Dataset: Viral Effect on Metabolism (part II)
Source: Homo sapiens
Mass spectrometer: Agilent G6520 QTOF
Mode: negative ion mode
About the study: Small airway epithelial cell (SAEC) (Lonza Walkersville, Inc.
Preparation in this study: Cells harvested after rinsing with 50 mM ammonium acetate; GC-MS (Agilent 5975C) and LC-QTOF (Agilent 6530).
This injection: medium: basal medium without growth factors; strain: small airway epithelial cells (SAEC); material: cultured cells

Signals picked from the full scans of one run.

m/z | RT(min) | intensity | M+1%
117.000 | 17.08 | 8.6e2 | -
280.981 | 17.08 | 7.6e2 | -
477.325 | 17.09 | 8.8e2 | -
475.300 | 17.11 | 1.2e3 | -
423.274 | 17.11 | 1.2e3 | -
417.271 | 17.11 | 9.8e2 | -
233.925 | 17.11 | 7.7e2 | -
241.215 | 17.13 | 1.0e3 | -
188.939 | 17.14 | 1.1e3 | -
563.354 | 17.14 | 8.0e2 | -
477.331 | 17.18 | 1.1e3 | -
116.928 | 17.18 | 1.0e3 | -
202.053 | 17.18 | 8.3e2 | -
304.171 | 17.19 | 1.2e3 | -
241.218 | 17.21 | 9.3e2 | -
280.984 | 17.21 | 7.8e2 | -
297.203 | 17.23 | 8.8e2 | -
359.204 | 17.23 | 7.9e2 | -
230.991 | 17.23 | 7.8e2 | -
365.230 | 17.24 | 1.6e3 | -
625.392 | 17.24 | 9.2e2 | -
234.924 | 17.24 | 8.4e2 | -
499.283 | 17.24 | 7.6e2 | -
130.994 | 17.24 | 7.5e2 | -
116.072 | 17.24 | 7.5e2 | -
474.289 | 17.26 | 8.9e2 | -
205.053 | 17.26 | 7.5e2 | -
448.268 | 17.28 | 1.3e3 | -
431.272 | 17.28 | 1.1e3 | -
209.069 | 17.29 | 1.2e3 | -
278.154 | 17.29 | 9.1e2 | -
755.456 | 17.29 | 8.8e2 | -
253.070 | 17.29 | 8.1e2 | -
463.291 | 17.31 | 1.5e3 | -
583.346 | 17.31 | 1.4e3 | -
487.278 | 17.31 | 1.1e3 | -
196.993 | 17.31 | 8.4e2 | -
234.921 | 17.31 | 7.5e2 | -
621.357 | 17.31 | 7.4e2 | -
780.023 | 17.34 | 8.3e2 | -
275.106 | 17.38 | 9.9e2 | -
304.169 | 17.38 | 9.8e2 | -
462.284 | 17.38 | 7.5e2 | -
215.035 | 17.38 | 7.4e2 | -
347.212 | 17.39 | 1.2e3 | -
210.916 | 17.39 | 1.1e3 | -
188.939 | 17.39 | 9.3e2 | -
281.248 | 17.39 | 8.5e2 | -
359.200 | 17.39 | 7.6e2 | -
253.074 | 17.41 | 9.1e2 | -
392.246 | 17.43 | 7.7e2 | -
460.308 | 17.46 | 9.6e2 | -
406.249 | 17.46 | 8.7e2 | -
60.994 | 17.46 | 8.6e2 | -
204.912 | 17.49 | 1.4e3 | -
241.217 | 17.49 | 8.9e2 | -
176.932 | 17.49 | 7.6e2 | -
477.330 | 17.51 | 1.3e3 | -
156.947 | 17.53 | 1.5e3 | -
608.381 | 17.53 | 1.1e3 | -
132.998 | 17.53 | 8.6e2 | -
375.181 | 17.53 | 7.9e2 | -
423.279 | 17.54 | 1.4e3 | -
186.992 | 17.54 | 1.3e3 | -
448.271 | 17.56 | 1.3e3 | -
474.284 | 17.58 | 8.2e2 | -
583.349 | 17.59 | 1.3e3 | -
487.281 | 17.59 | 1.1e3 | -
436.279 | 17.59 | 8.6e2 | -
603.346 | 17.59 | 8.4e2 | -
565.327 | 17.59 | 7.9e2 | -
180.999 | 17.59 | 7.8e2 | -
198.954 | 17.61 | 1.2e3 | -
115.076 | 17.61 | 1.1e3 | -
196.997 | 17.61 | 9.0e2 | -
291.103 | 17.61 | 7.8e2 | -
364.237 | 17.63 | 1.5e3 | -
609.352 | 17.66 | 1.4e3 | -
210.919 | 17.66 | 9.1e2 | -
463.288 | 17.68 | 1.5e3 | -
175.162 | 17.68 | 1.1e3 | -
116.999 | 17.68 | 8.8e2 | -
208.934 | 17.69 | 1.0e3 | -
565.321 | 17.71 | 1.2e3 | -
303.215 | 17.71 | 7.6e2 | -
312.986 | 17.74 | 9.8e2 | -
490.312 | 17.74 | 8.8e2 | -
415.276 | 17.76 | 1.1e3 | -
196.993 | 17.76 | 8.0e2 | -
446.274 | 17.76 | 7.4e2 | -
365.236 | 17.78 | 1.3e3 | -
275.103 | 17.78 | 9.6e2 | -
180.994 | 17.78 | 8.7e2 | -
192.069 | 17.78 | 7.7e2 | -
436.287 | 17.81 | 8.4e2 | -
608.379 | 17.83 | 8.8e2 | -
415.280 | 17.83 | 7.7e2 | -
199.043 | 17.84 | 1.1e3 | -
490.306 | 17.86 | 8.4e2 | -
134.973 | 17.86 | 7.4e2 | -
